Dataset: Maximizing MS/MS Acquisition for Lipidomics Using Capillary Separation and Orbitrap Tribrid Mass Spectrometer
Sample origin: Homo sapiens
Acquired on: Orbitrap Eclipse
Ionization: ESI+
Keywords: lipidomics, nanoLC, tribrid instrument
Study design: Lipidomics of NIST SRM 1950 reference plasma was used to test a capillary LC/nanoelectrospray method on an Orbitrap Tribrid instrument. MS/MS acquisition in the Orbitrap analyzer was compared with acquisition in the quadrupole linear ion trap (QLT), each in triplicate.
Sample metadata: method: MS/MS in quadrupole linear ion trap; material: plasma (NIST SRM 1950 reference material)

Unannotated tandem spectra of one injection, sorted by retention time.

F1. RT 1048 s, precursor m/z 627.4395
{"mass": [81.0100, 123.1000, 148.9930, 167.0520, 221.0640, 222.0960, 222.9060, 223.2420, 224.9731, 226.0720, 226.9720, 227.9451, 239.0710, 240.0120, 241.0531, 242.2300, 281.1360, 295.9260, 297.0291, 298.0690, 299.1891, 299.9980, 301.0060, 301.9930, 371.2711, 486.3831, 525.3410, 609.4991],
 "y": [7, 5, 9, 7, 8, 11, 5, 8, 11, 11, 13, 6, 14, 13, 12, 8, 5, 6, 6, 7, 9, 11, 7, 9, 7, 100, 6, 8]}

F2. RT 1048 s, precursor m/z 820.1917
{"mass": [81.0760, 83.0990, 84.0051, 95.1100, 98.0051, 107.0600, 109.0940, 112.0750, 121.0640, 123.0590, 126.1090, 140.1481, 154.1000, 163.2060, 168.0920, 178.1381, 179.2210, 184.0710, 196.1951, 198.1540, 206.0990, 210.2231, 224.2020, 241.7850, 242.1670, 280.2621, 281.2560, 306.1241],
 "y": [6, 6, 4, 12, 10, 4, 7, 10, 4, 4, 22, 26, 9, 5, 5, 4, 8, 9, 100, 30, 13, 4, 29, 6, 69, 15, 17, 4]}

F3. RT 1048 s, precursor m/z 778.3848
{"mass": [88.0770, 142.0511, 142.9971, 184.0410, 517.6091, 638.4460, 761.5851],
 "y": [22, 100, 23, 4, 2, 7, 3]}

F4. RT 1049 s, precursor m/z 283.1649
{"mass": [55.0161, 57.0221, 69.0960, 70.0620, 71.0820, 72.0711, 83.1040, 86.1090, 88.0861, 95.0841, 97.1060, 107.0980, 109.1500, 111.1251, 112.1300, 114.1470, 119.0991, 121.1100, 125.1340, 133.1340, 135.1181, 136.1761, 142.1120, 147.0811, 149.1010, 175.1201, 248.2601, 266.2590],
 "y": [16, 12, 15, 4, 7, 3, 12, 3, 40, 7, 14, 4, 5, 8, 4, 4, 5, 21, 3, 9, 5, 3, 100, 18, 4, 14, 8, 6]}

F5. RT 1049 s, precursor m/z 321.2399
{"mass": [57.0021, 58.0611, 69.0260, 70.9990, 80.9961, 82.9751, 92.9770, 95.1160, 97.1060, 98.9890, 102.0640, 107.1471, 111.1091, 121.0930, 125.0001, 133.0500, 135.0951, 137.0261, 148.9110, 180.1370, 193.0481, 202.0450, 234.2200, 245.0171, 260.2811, 265.9900, 276.0220, 304.3040],
 "y": [100, 36, 70, 37, 59, 38, 33, 55, 27, 23, 40, 21, 21, 35, 25, 26, 42, 32, 27, 26, 23, 52, 32, 30, 25, 33, 26, 62]}

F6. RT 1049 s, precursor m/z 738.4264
{"mass": [85.0480, 86.1161, 102.1131, 146.9630, 184.0830, 457.3020, 465.1570, 526.3281, 533.4301, 553.4240, 554.4401, 555.5101, 667.5640, 679.4240, 680.0721],
 "y": [2, 5, 94, 2, 20, 4, 2, 2, 3, 2, 6, 100, 3, 39, 2]}

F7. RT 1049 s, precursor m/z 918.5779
{"mass": [83.0421, 103.9120, 111.1470, 132.9881, 149.0570, 184.0361, 209.2020, 247.1440, 265.3090, 393.0131, 394.1681, 443.2910, 449.0601, 465.3130, 469.2950, 525.1721, 526.3750, 529.0491, 581.2640, 588.6951, 637.3121, 637.8901, 672.6530, 677.3221, 709.7460, 735.5840, 840.7900, 860.7031],
 "y": [4, 4, 2, 3, 3, 11, 3, 3, 10, 8, 2, 3, 2, 13, 8, 13, 5, 5, 19, 3, 100, 4, 3, 5, 3, 3, 2, 3]}

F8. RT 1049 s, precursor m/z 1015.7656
{"mass": [82.9960, 93.0620, 95.0860, 97.0990, 121.0941, 123.1430, 135.1670, 137.1510, 149.1690, 155.1140, 165.0520, 183.1260, 245.2400, 259.2300, 276.8771, 277.2201, 295.2980, 333.1731, 351.2610, 355.1780, 369.3590, 535.6010, 539.4891, 613.5370, 627.4161, 631.5090, 645.4330, 649.5480],
 "y": [7, 7, 20, 8, 8, 7, 7, 8, 7, 12, 10, 10, 6, 7, 9, 100, 62, 13, 44, 33, 12, 7, 7, 19, 12, 66, 22, 24]}

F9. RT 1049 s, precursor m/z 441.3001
{"mass": [56.9401, 69.0590, 71.0321, 81.0270, 83.0820, 85.0751, 95.0841, 99.0070, 101.0910, 109.1070, 111.0581, 121.0560, 123.1411, 127.1140, 129.0750, 135.0980, 158.9991, 247.2740, 265.2751, 283.2130, 329.1630, 339.2580, 341.4120, 352.0620, 381.3221, 385.2120, 403.2310, 423.3000],
 "y": [72, 16, 16, 28, 33, 17, 41, 60, 16, 37, 47, 14, 17, 24, 19, 18, 91, 14, 38, 23, 17, 100, 37, 24, 81, 50, 31, 36]}

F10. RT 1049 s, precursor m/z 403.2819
{"mass": [56.9680, 72.9080, 81.0370, 99.0171, 100.0270, 129.0140, 149.0311, 166.9861, 168.0260, 171.1020, 221.0540, 222.1460, 225.0260, 225.9971, 227.0240, 239.1420, 240.0720, 291.0540, 295.1300, 296.1320, 300.0860, 314.0721, 347.1900, 385.2580],
 "y": [4, 2, 2, 11, 4, 3, 4, 4, 3, 7, 4, 6, 12, 14, 2, 7, 9, 58, 4, 11, 5, 3, 100, 4]}

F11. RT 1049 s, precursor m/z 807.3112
{"mass": [71.0410, 81.0401, 83.0251, 94.9660, 97.1250, 103.8721, 108.9841, 111.1530, 119.0810, 120.9601, 122.9751, 184.0930, 213.2061, 233.1080, 269.0681, 292.1220, 385.0891, 441.3450, 490.0461, 526.2950, 531.2761, 534.1780, 535.0890, 564.1650, 674.1170, 771.2780, 789.1210, 789.4800],
 "y": [16, 20, 22, 29, 15, 11, 17, 11, 11, 9, 11, 100, 15, 13, 9, 11, 12, 9, 22, 10, 10, 12, 14, 10, 11, 20, 27, 35]}

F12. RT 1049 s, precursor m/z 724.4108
{"mass": [86.0740, 88.0620, 104.0270, 123.0990, 159.0690, 184.0560, 215.2271, 219.1130, 282.0200, 299.0970, 340.2410, 341.3931, 408.3620, 423.3670, 425.2610, 465.1750, 487.4091, 506.2970, 541.0950, 541.4700, 548.3071, 635.5840, 648.0430, 652.4520, 653.3800, 653.6830, 665.4221, 706.3110],
 "y": [6, 100, 4, 13, 4, 46, 4, 4, 6, 5, 19, 10, 5, 5, 8, 8, 7, 5, 4, 25, 4, 7, 4, 4, 7, 4, 13, 15]}

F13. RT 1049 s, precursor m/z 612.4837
{"mass": [81.0350, 123.1261, 221.0790, 223.1470, 241.0781, 269.1330, 270.0630, 282.1390, 284.9920, 298.9641, 300.1631, 313.0840, 331.2690, 339.2440, 340.2931, 341.3581, 355.0341, 355.9760, 357.0351, 368.6610, 393.2430, 403.2360, 513.4090, 527.2181, 541.3760, 559.4810, 594.2040, 612.4760],
 "y": [9, 13, 9, 7, 15, 7, 11, 21, 11, 9, 7, 13, 8, 57, 11, 18, 43, 10, 52, 8, 7, 7, 7, 16, 11, 15, 11, 100]}

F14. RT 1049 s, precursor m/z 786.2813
{"mass": [71.0881, 81.0711, 83.0820, 85.0080, 97.1151, 98.0590, 109.1050, 112.1420, 123.1070, 126.0660, 137.1590, 140.0750, 154.0930, 168.0320, 182.1590, 184.0681, 194.2030, 196.1351, 208.1100, 210.1860, 224.2170, 228.1820, 238.2271, 250.1861, 264.2260, 290.2411, 308.2610, 786.2921],
 "y": [3, 10, 4, 4, 6, 3, 14, 4, 7, 4, 3, 5, 5, 3, 10, 24, 4, 6, 3, 5, 4, 5, 4, 4, 3, 32, 100, 4]}

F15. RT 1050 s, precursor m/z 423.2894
{"mass": [54.9450, 56.9761, 71.0620, 81.0170, 83.0500, 88.0871, 95.1260, 97.0830, 100.9540, 109.0430, 111.1040, 123.0960, 133.1130, 142.1201, 149.0561, 227.0870, 267.1930, 283.1260, 311.0830, 337.0330, 339.0660, 339.4131, 349.1151, 363.0570, 363.4410, 367.2580, 387.2790, 405.3531],
 "y": [9, 57, 5, 6, 7, 19, 8, 9, 3, 9, 4, 5, 3, 100, 5, 5, 3, 13, 7, 3, 13, 18, 5, 3, 3, 21, 6, 32]}

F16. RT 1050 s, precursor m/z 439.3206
{"mass": [56.9880, 66.9600, 69.0150, 71.0540, 81.1041, 83.0580, 85.0670, 95.1230, 97.0650, 109.0730, 123.0510, 125.1221, 138.9870, 141.1350, 149.0341, 151.1790, 154.9971, 195.0891, 225.2160, 243.0950, 296.9790, 309.3350, 327.2500, 353.2910, 379.3040, 383.2420, 403.3860, 421.2510],
 "y": [21, 4, 4, 6, 6, 3, 3, 23, 3, 9, 3, 4, 4, 3, 3, 8, 2, 9, 3, 4, 4, 3, 11, 100, 46, 23, 5, 7]}

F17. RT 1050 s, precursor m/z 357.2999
{"mass": [55.0000, 56.9470, 66.9371, 69.0800, 71.0590, 73.0270, 81.0820, 83.0370, 85.0971, 91.0010, 93.0770, 95.0741, 97.1180, 99.0721, 107.1110, 109.0731, 111.0620, 121.1640, 123.1200, 135.1451, 149.0890, 163.1190, 177.1241, 191.1870, 247.1640, 265.3101, 287.0140, 339.2701],
 "y": [17, 54, 24, 52, 29, 23, 58, 55, 20, 16, 21, 70, 70, 14, 28, 45, 26, 73, 22, 68, 45, 23, 15, 14, 99, 79, 24, 100]}

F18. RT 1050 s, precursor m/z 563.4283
{"mass": [71.0111, 88.9830, 97.0730, 104.0640, 111.0281, 122.9551, 133.0810, 149.0590, 177.2211, 197.1051, 247.2050, 265.2250, 282.2520, 339.3240, 392.9271, 393.2780, 503.3260, 527.4240, 545.4370],
 "y": [3, 4, 3, 3, 3, 2, 4, 4, 3, 3, 14, 6, 24, 100, 3, 2, 2, 4, 8]}

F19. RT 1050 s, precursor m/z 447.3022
{"mass": [56.9031, 73.0100, 81.0360, 85.1131, 91.0900, 95.0160, 99.0620, 100.0060, 121.0640, 123.0830, 133.1360, 149.0090, 166.9870, 265.1920, 279.1140, 307.2310, 321.1730, 335.1750, 343.0970, 358.9830, 360.9200, 363.2451, 391.2470, 429.3411],
 "y": [6, 5, 2, 9, 6, 3, 5, 3, 2, 2, 3, 26, 5, 6, 4, 3, 7, 29, 3, 4, 16, 6, 100, 6]}

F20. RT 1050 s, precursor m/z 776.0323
{"mass": [149.0650, 384.7870, 385.8280, 399.8480, 426.8481, 427.7180, 442.7510, 469.0300, 469.8800, 473.8021, 484.7440, 497.1330, 510.9230, 511.6250, 512.0100, 515.8680, 516.6760, 527.9200, 542.8590, 543.8540, 546.4171, 551.0201, 553.9890, 579.9590, 592.8851, 606.9310, 639.0760, 717.0560],
 "y": [14, 20, 47, 22, 29, 54, 61, 18, 72, 20, 24, 17, 18, 42, 68, 68, 23, 36, 25, 49, 26, 13, 22, 56, 35, 50, 16, 100]}

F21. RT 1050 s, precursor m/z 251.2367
{"mass": [54.9740, 56.9610, 58.9551, 66.9620, 69.0850, 70.9750, 81.0770, 85.0741, 93.0380, 95.0970, 97.0451, 99.0151, 105.0900, 107.1340, 109.1130, 111.0731, 120.0680, 121.0891, 123.1190, 125.0260, 135.0491, 137.0920, 148.9751, 151.0180, 153.0511, 163.0780, 195.0290, 233.1100],
 "y": [8, 25, 100, 7, 17, 7, 13, 7, 8, 28, 12, 26, 5, 10, 10, 9, 10, 9, 7, 16, 6, 5, 30, 4, 15, 7, 7, 21]}

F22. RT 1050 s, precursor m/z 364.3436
{"mass": [56.9380, 66.9501, 69.0780, 71.0970, 81.0840, 81.9461, 83.0170, 85.1000, 95.0350, 97.0971, 98.0730, 109.0731, 111.0540, 121.0590, 122.1021, 123.1060, 135.1340, 136.0910, 149.1050, 150.1080, 151.1170, 254.1920, 255.2630, 272.3190, 273.2931, 305.1700, 309.2830, 347.2841],
 "y": [29, 23, 25, 26, 32, 21, 50, 20, 37, 38, 27, 25, 34, 66, 43, 20, 41, 46, 22, 34, 23, 24, 92, 21, 76, 85, 29, 100]}

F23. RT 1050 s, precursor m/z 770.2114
{"mass": [68.9290, 80.9591, 82.9260, 97.0631, 99.0350, 109.0470, 121.1140, 123.1430, 137.1531, 184.0460, 201.1840, 249.1971, 267.1211, 285.1091, 292.1330, 310.2760, 411.3210, 458.9690, 500.7650, 570.7430, 610.3831, 649.1760, 660.0690, 684.3340, 734.6301, 752.0610, 752.5281, 753.3900],
 "y": [31, 64, 36, 53, 17, 40, 16, 25, 19, 100, 15, 31, 51, 15, 15, 41, 20, 18, 14, 14, 19, 24, 16, 24, 17, 25, 18, 14]}

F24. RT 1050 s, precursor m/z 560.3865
{"mass": [73.9991, 85.1091, 102.0630, 104.0980, 111.1221, 123.0730, 150.8660, 209.0680, 215.1161, 215.9590, 284.0620, 286.9791, 309.3311, 313.1050, 327.2620, 340.3451, 386.3011, 397.3221, 411.0171, 411.4571, 413.3830, 425.3380, 444.4380, 458.8730, 501.3050, 524.4531, 525.3431, 542.3380],
 "y": [10, 6, 100, 13, 4, 6, 4, 4, 4, 4, 7, 7, 6, 6, 5, 6, 6, 9, 5, 4, 8, 19, 4, 4, 37, 4, 11, 17]}

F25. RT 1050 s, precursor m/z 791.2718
{"mass": [84.9000, 86.0371, 108.9830, 121.0390, 123.0081, 134.9380, 184.0681, 185.1120, 201.0720, 271.2770, 278.2761, 280.9781, 282.1651, 310.2790, 340.2750, 341.2500, 349.1261, 354.8030, 378.0240, 379.1781, 449.1560, 465.3320, 585.2050, 590.4521, 619.3701, 697.2441, 731.4390, 737.4861],
 "y": [10, 7, 6, 11, 11, 6, 100, 22, 10, 20, 6, 8, 7, 6, 19, 6, 12, 6, 5, 6, 6, 20, 10, 9, 8, 6, 7, 7]}

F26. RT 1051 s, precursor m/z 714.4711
{"mass": [86.0310, 184.0300, 185.0400],
 "y": [3, 100, 17]}

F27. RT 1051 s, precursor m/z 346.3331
{"mass": [56.9580, 58.0870, 61.0620, 66.9881, 69.0001, 70.0680, 71.0360, 73.0760, 82.0530, 83.0670, 84.0311, 85.0750, 88.1050, 93.0230, 109.0021, 111.0711, 121.0790, 122.0030, 123.0520, 133.0470, 135.0200, 136.0730, 149.0810, 151.0340, 273.2480, 291.1360, 311.2520, 329.2440],
 "y": [37, 8, 7, 9, 15, 7, 18, 8, 7, 15, 8, 15, 7, 8, 10, 8, 10, 6, 10, 8, 8, 11, 6, 12, 12, 100, 6, 6]}

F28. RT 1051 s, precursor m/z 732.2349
{"mass": [67.0001, 69.0711, 81.0931, 83.0601, 95.0950, 97.0380, 109.1330, 111.1000, 129.1490, 137.1110, 184.0580, 193.1510, 211.1880, 236.2520, 254.2160],
 "y": [2, 5, 13, 11, 21, 8, 17, 5, 2, 6, 2, 12, 5, 4, 100]}

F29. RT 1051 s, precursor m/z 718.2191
{"mass": [67.0370, 69.1021, 81.0331, 83.0521, 98.0840, 109.0910, 111.1100, 112.0871, 123.1100, 126.0891, 137.1000, 140.1470, 152.0180, 154.0180, 166.1020, 179.1950, 184.0771, 185.0850, 186.1471, 196.1720, 205.1321, 222.1730, 240.2410, 386.6631, 428.9360, 470.7950, 471.1180, 581.0530],
 "y": [12, 7, 29, 12, 13, 33, 6, 7, 29, 9, 11, 7, 4, 3, 3, 4, 100, 8, 5, 37, 8, 54, 92, 4, 6, 4, 4, 4]}

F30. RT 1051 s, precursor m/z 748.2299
{"mass": [81.0841, 84.0930, 119.0040, 133.1631, 139.9800, 151.1441, 168.1221, 184.0210, 201.0731, 209.1941, 226.1510, 233.9930, 237.2881, 238.2951, 240.1980, 252.2580, 270.2521, 284.0461, 314.0871, 350.3310, 385.3170, 386.4410, 512.6890, 515.8320, 565.4620, 695.4830, 702.3690, 730.7170],
 "y": [17, 16, 54, 16, 20, 16, 26, 94, 20, 17, 46, 33, 16, 35, 18, 16, 100, 30, 18, 15, 16, 16, 16, 16, 18, 15, 15, 16]}

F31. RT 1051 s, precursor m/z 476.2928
{"mass": [73.0120, 91.0491, 111.1211, 116.9930, 149.0000, 159.0800, 166.9790, 221.1021, 225.0291, 227.0440, 239.0510, 265.2590, 281.0480, 285.0370, 295.1211, 299.0550, 313.1740, 329.1540, 339.2900, 354.9840, 363.0461, 363.9590, 364.2841, 369.0991, 381.3320, 403.2860, 441.3240, 459.3661],
 "y": [10, 9, 4, 23, 42, 8, 39, 65, 72, 13, 96, 7, 10, 6, 68, 75, 27, 6, 19, 9, 4, 5, 7, 60, 100, 18, 15, 9]}

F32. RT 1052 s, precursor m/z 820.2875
{"mass": [69.9860, 80.9270, 83.0900, 97.0060, 109.0640, 126.1041, 140.0750, 149.0220, 154.0800, 167.9470, 184.0511, 196.1920, 206.1370, 210.2090, 224.1761, 238.2181, 241.9620, 254.2800, 256.3170, 270.0901, 280.2361, 281.2400, 298.2040, 306.3040, 307.3121, 325.2110, 342.1460, 489.9840],
 "y": [9, 15, 20, 17, 17, 18, 11, 11, 19, 9, 58, 24, 12, 43, 23, 13, 20, 10, 16, 10, 100, 22, 40, 49, 11, 11, 9, 12]}

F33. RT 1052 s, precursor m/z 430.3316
{"mass": [57.0090, 73.9690, 123.0871, 203.1801, 216.1570, 283.1901, 311.2371, 339.2791, 358.8700, 359.9701],
 "y": [2, 2, 2, 2, 5, 100, 2, 84, 3, 4]}

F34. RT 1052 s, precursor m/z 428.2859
{"mass": [56.9851, 57.9530, 69.0020, 71.0810, 72.0630, 81.0440, 95.0871, 111.1091, 121.0971, 122.1190, 139.1071, 140.0580, 149.0600, 167.0760, 168.0811, 174.8410, 185.1111, 186.0921, 203.1250, 204.1171, 411.2101],
 "y": [13, 3, 2, 20, 5, 4, 3, 3, 13, 7, 31, 17, 4, 3, 2, 2, 27, 16, 100, 71, 3]}

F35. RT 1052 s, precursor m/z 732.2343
{"mass": [67.0870, 69.0190, 70.9930, 80.9960, 82.0080, 83.0581, 83.9920, 95.0230, 97.1300, 112.1440, 123.1190, 124.0491, 129.1220, 137.0540, 138.0970, 151.0381, 184.0121, 193.1510, 194.1760, 211.2430, 212.2081, 236.1910, 237.2160, 254.2250, 254.8320, 255.2050, 349.0830, 349.3980],
 "y": [3, 6, 2, 16, 3, 15, 3, 21, 11, 2, 8, 7, 3, 6, 4, 2, 5, 8, 12, 10, 5, 3, 5, 72, 3, 100, 6, 6]}

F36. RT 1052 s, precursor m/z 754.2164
{"mass": [86.0830, 104.1210, 107.0660, 120.9590, 133.0190, 149.1201, 174.0470, 184.0721, 184.9550, 200.0810, 233.1240, 258.1571, 275.0580, 276.1140, 349.3800, 432.4670, 465.2250, 473.3040, 476.3680, 513.5530, 515.8621, 555.5270, 571.5021, 669.5290, 694.1691, 695.5010, 726.0740, 736.3511],
 "y": [8, 5, 5, 12, 6, 5, 5, 100, 6, 6, 8, 4, 11, 64, 4, 5, 7, 6, 6, 12, 7, 5, 24, 7, 6, 7, 6, 7]}

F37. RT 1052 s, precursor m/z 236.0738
{"mass": [55.9561, 56.9470, 57.9780, 59.0091, 66.9790, 77.0110, 86.9730, 93.0851, 95.0640, 96.1351, 102.0160, 104.1270, 105.0020, 107.1120, 109.1110, 120.1010, 121.1070, 133.0480, 135.1240, 141.0081, 144.9120, 159.0610, 171.0650, 179.0430, 180.0630, 190.0211, 218.9740, 221.1950],
 "y": [10, 27, 11, 4, 4, 10, 3, 5, 50, 3, 3, 17, 6, 5, 4, 3, 4, 7, 10, 47, 2, 5, 4, 11, 24, 4, 100, 4]}

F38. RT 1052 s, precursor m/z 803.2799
{"mass": [81.0991, 97.0731, 109.1420, 110.0410, 113.1210, 123.1570, 128.0690, 137.0370, 154.1130, 184.0400, 195.0901, 246.1530, 263.0880, 264.1060, 267.2620, 268.2120, 279.8880, 280.2730, 281.2210, 282.2121, 306.2650, 307.2880, 311.3170, 324.0891, 325.1830, 349.2090, 530.2341, 785.3671],
 "y": [6, 3, 5, 6, 5, 4, 3, 3, 4, 6, 4, 4, 7, 9, 4, 4, 3, 58, 100, 8, 22, 43, 4, 7, 8, 9, 5, 10]}

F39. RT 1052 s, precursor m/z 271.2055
{"mass": [55.0101, 56.9580, 66.9510, 69.0000, 71.0770, 80.9970, 83.0010, 85.0580, 88.0850, 95.0750, 97.0210, 99.0600, 109.0321, 111.1240, 121.1100, 142.0520, 147.0251, 154.9840, 159.0450, 169.1030, 173.0850, 183.0950, 187.1160, 197.1841, 211.1860, 215.0350, 229.1051, 253.2250],
 "y": [34, 71, 36, 58, 56, 40, 34, 32, 23, 47, 43, 23, 42, 29, 35, 46, 71, 30, 27, 100, 36, 23, 30, 47, 37, 28, 54, 85]}

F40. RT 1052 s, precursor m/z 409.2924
{"mass": [80.9800, 95.0021, 179.1800, 197.1201, 251.1010, 253.1380, 270.9780, 353.2430, 391.3650],
 "y": [4, 2, 4, 24, 3, 23, 3, 100, 2]}

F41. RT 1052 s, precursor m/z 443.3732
{"mass": [56.9921, 59.9610, 69.0291, 71.0280, 72.9960, 81.0980, 91.0310, 101.0730, 109.1040, 111.0930, 119.0860, 121.1230, 123.1350, 137.1121, 149.0811, 167.0520, 185.0461, 201.1701, 203.1680, 221.1291, 239.0950, 285.2501, 299.0570, 313.2480, 323.3850, 387.2151, 425.3571, 443.3690],
 "y": [13, 9, 29, 10, 10, 9, 9, 37, 13, 15, 12, 22, 9, 9, 30, 20, 24, 9, 97, 57, 97, 10, 19, 31, 13, 21, 24, 100]}

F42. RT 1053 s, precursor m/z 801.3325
{"mass": [81.0250, 83.0021, 84.9690, 95.1060, 97.1241, 109.0910, 123.1570, 151.0780, 180.1800, 183.1880, 183.9670, 197.1330, 201.0410, 249.1480, 267.2531, 278.1600, 279.2100, 280.2851, 284.2700, 305.1721, 306.1571, 310.2791, 322.4010, 323.2341, 328.1811, 475.1041, 618.4890, 741.1990],
 "y": [3, 3, 2, 12, 2, 6, 9, 2, 4, 6, 5, 11, 5, 2, 100, 8, 17, 2, 17, 8, 2, 82, 2, 8, 9, 2, 2, 3]}

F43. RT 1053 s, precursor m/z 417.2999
{"mass": [56.9911, 68.9891, 71.0421, 81.1050, 85.0190, 97.0540, 109.1280, 119.0741, 121.0891, 123.0760, 125.0300, 135.0710, 137.0250, 149.0070, 151.0771, 157.1020, 163.0260, 167.0250, 233.1660, 247.1880, 289.1750, 305.0731, 339.2910, 349.1850, 357.3200, 361.2260, 381.2950, 399.2080],
 "y": [19, 32, 26, 7, 21, 8, 19, 74, 16, 9, 5, 7, 6, 100, 8, 6, 7, 9, 20, 6, 7, 14, 12, 15, 7, 30, 8, 19]}

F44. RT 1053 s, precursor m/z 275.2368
{"mass": [57.0491, 67.0250, 81.0870, 82.0901, 83.0061, 93.0050, 95.0251, 99.1030, 104.9800, 106.0161, 109.0181, 110.0440, 111.0800, 112.0620, 123.1350, 124.0360, 134.9521, 137.0161, 138.1010, 149.0750, 150.0350, 165.1450, 166.1121, 174.0921, 176.0800, 202.1391, 220.1280, 258.2280],
 "y": [7, 5, 7, 7, 5, 6, 12, 12, 10, 8, 15, 8, 43, 24, 100, 75, 11, 8, 7, 8, 5, 11, 29, 6, 8, 14, 10, 44]}

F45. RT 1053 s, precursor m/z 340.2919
{"mass": [54.9421, 56.9230, 69.0390, 81.1070, 84.1000, 95.1050, 97.1021, 121.1430, 122.1151, 147.0681, 148.1040, 175.0891, 176.0750, 266.2570, 283.1670, 284.1920],
 "y": [2, 7, 5, 3, 2, 3, 3, 5, 3, 3, 3, 4, 4, 2, 21, 100]}

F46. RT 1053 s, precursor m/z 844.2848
{"mass": [111.0561, 124.0230, 184.1200, 195.1730, 209.2420, 556.8210, 557.2930, 570.0150, 598.1110, 612.1730, 626.0250, 642.1561, 653.8441, 654.2780, 654.8630, 655.3730, 670.1900, 682.1320, 684.1180, 742.1750, 756.2760, 768.2670, 770.3070, 784.2510, 798.2241, 812.2660, 826.3170, 844.2940],
 "y": [5, 4, 6, 6, 4, 4, 5, 5, 8, 6, 9, 6, 5, 4, 5, 6, 12, 4, 31, 100, 6, 12, 6, 11, 5, 10, 16, 19]}

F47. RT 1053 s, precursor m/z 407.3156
{"mass": [69.0000, 71.0461, 81.0290, 83.0671, 85.0700, 95.0340, 97.1121, 107.0430, 109.1031, 121.0950, 123.0850, 127.0530, 133.0520, 149.0880, 151.1250, 165.0640, 203.1750, 217.2170, 249.1830, 295.2300, 297.2250, 315.3181, 347.3050, 349.2390, 351.2510, 360.2940, 361.3191, 389.3600],
 "y": [6, 6, 10, 4, 3, 9, 5, 3, 5, 4, 7, 4, 4, 5, 3, 13, 4, 4, 4, 5, 4, 14, 3, 7, 10, 4, 100, 11]}

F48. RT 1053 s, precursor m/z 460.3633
{"mass": [56.9540, 67.0300, 69.0270, 70.9770, 81.0440, 83.0740, 95.1050, 97.0870, 101.1340, 102.1160, 109.0210, 137.0411, 149.0720, 166.9270, 187.1041, 188.1080, 223.1891, 224.9211, 227.0090, 239.0700, 300.9691, 313.3231, 314.2740, 324.3070, 349.1861, 405.1550, 426.3810, 443.4350],
 "y": [7, 7, 7, 5, 5, 5, 6, 7, 45, 12, 5, 5, 14, 7, 20, 11, 8, 8, 9, 7, 6, 35, 100, 26, 6, 19, 54, 13]}

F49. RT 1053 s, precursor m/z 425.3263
{"mass": [56.9870, 67.0581, 68.9250, 71.0551, 81.0591, 85.0880, 95.1031, 97.1311, 99.0810, 109.1350, 111.1161, 113.0750, 121.0960, 123.1350, 131.0940, 137.0970, 139.0660, 149.0920, 165.0290, 203.1650, 239.1990, 295.1670, 299.2780, 313.1251, 341.1880, 369.2231, 389.3151, 407.3030],
 "y": [35, 100, 20, 36, 29, 59, 58, 14, 4, 24, 8, 36, 5, 16, 5, 9, 5, 4, 5, 9, 17, 5, 5, 17, 8, 16, 13, 14]}

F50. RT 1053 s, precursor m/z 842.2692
{"mass": [124.9710, 184.0861, 207.1570, 220.9850, 263.2701, 556.9800, 569.9310, 570.9391, 597.9620, 614.2220, 626.1510, 639.9521, 656.0991, 668.0310, 669.9971, 710.2310, 712.1240, 724.0620, 724.5090, 726.0250, 726.3961, 740.1780, 753.9920, 754.3810, 768.2411, 770.2510, 796.2291, 824.3440],
 "y": [11, 11, 16, 15, 7, 10, 10, 9, 7, 6, 7, 12, 15, 7, 8, 8, 7, 7, 6, 17, 10, 100, 12, 16, 10, 19, 19, 43]}

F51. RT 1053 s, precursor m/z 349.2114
{"mass": [57.0230, 58.0830, 67.0240, 69.0420, 71.0541, 72.0220, 81.0471, 82.9800, 84.0991, 85.0530, 95.0691, 96.1320, 97.0530, 109.0731, 110.0820, 111.1260, 121.0140, 123.1210, 135.0850, 147.0641, 149.0260, 239.0340, 240.2310, 258.1980, 313.2580, 314.3560, 331.2991, 349.2130],
 "y": [25, 7, 4, 5, 13, 4, 10, 11, 4, 13, 15, 6, 9, 12, 5, 3, 4, 8, 3, 9, 7, 3, 16, 7, 3, 64, 4, 100]}
